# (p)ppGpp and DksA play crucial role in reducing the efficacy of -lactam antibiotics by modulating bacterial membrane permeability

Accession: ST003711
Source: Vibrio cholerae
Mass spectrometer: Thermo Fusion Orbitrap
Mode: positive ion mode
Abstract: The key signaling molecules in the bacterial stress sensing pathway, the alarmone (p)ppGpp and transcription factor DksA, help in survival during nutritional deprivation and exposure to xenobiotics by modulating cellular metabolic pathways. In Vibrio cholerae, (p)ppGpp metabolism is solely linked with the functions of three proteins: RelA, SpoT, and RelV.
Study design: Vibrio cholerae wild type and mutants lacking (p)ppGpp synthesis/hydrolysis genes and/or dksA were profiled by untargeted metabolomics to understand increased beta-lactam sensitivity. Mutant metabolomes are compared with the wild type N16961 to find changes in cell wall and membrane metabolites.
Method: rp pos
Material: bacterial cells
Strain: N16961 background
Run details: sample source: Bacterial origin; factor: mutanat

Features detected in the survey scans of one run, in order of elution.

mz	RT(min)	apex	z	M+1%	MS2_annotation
678.480	10.92	5.5e4	-	-
458.348	10.92	5.0e4	-	-
683.434	10.92	4.8e4	1	42
727.461	10.92	4.3e4	-	-
662.476	10.95	3.7e6	1	38
261.221	10.95	5.1e4	1	21
702.507	10.95	4.8e4	1	48
302.767	10.95	4.3e4	-	-
692.523	10.98	1.5e6	1	40	PE 32:0, C37H74NO8P [M+H]+
730.538	10.98	7.5e5	1	43	PE 35:2, C40H76NO8P [M+H]+
349.181	10.98	1.1e5	1	20
685.460	10.98	5.4e4	-	-
647.465	10.98	4.8e4	-	-
256.264	11.01	8.9e5	1	17
428.337	11.01	1.1e5	1	28
310.310	11.01	9.9e4	1	28
424.363	11.01	7.2e4	-	-
714.505	11.01	7.2e4	1	42
371.163	11.01	5.6e4	1	25
450.319	11.01	4.1e4	-	-
512.416	11.04	1.8e5	1	26	C26H58NO8+
517.371	11.04	1.5e5	1	26
496.340	11.04	1.5e5	1	28	LPC 16:0, C24H50NO7P [M+H]+
556.442	11.04	1.4e5	1	31
561.397	11.04	1.1e5	1	32
600.468	11.04	1.1e5	1	36
644.494	11.04	8.1e4	1	30
605.424	11.04	7.8e4	1	44
336.326	11.04	7.0e4	-	-
495.389	11.04	5.7e4	1	30
649.450	11.04	5.7e4	1	36
539.415	11.04	4.6e4	1	27
693.476	11.04	3.7e4	1	31
454.293	11.07	5.4e6	1	23	LPE 16:0, C21H44NO7P [M+H]+
480.309	11.07	4.6e5	1	25	LPE 18:1, C23H46NO7P [M+H]+
476.275	11.07	2.8e5	-	-	LPE 16:0, C21H44NO7P [M+Na]+
381.298	11.10	5.0e4	-	-
338.342	11.13	6.1e6	1	24	C22H44NO+
360.324	11.13	7.1e5	1	23
675.676	11.13	1.4e5	1	47	C44H87N2O2+
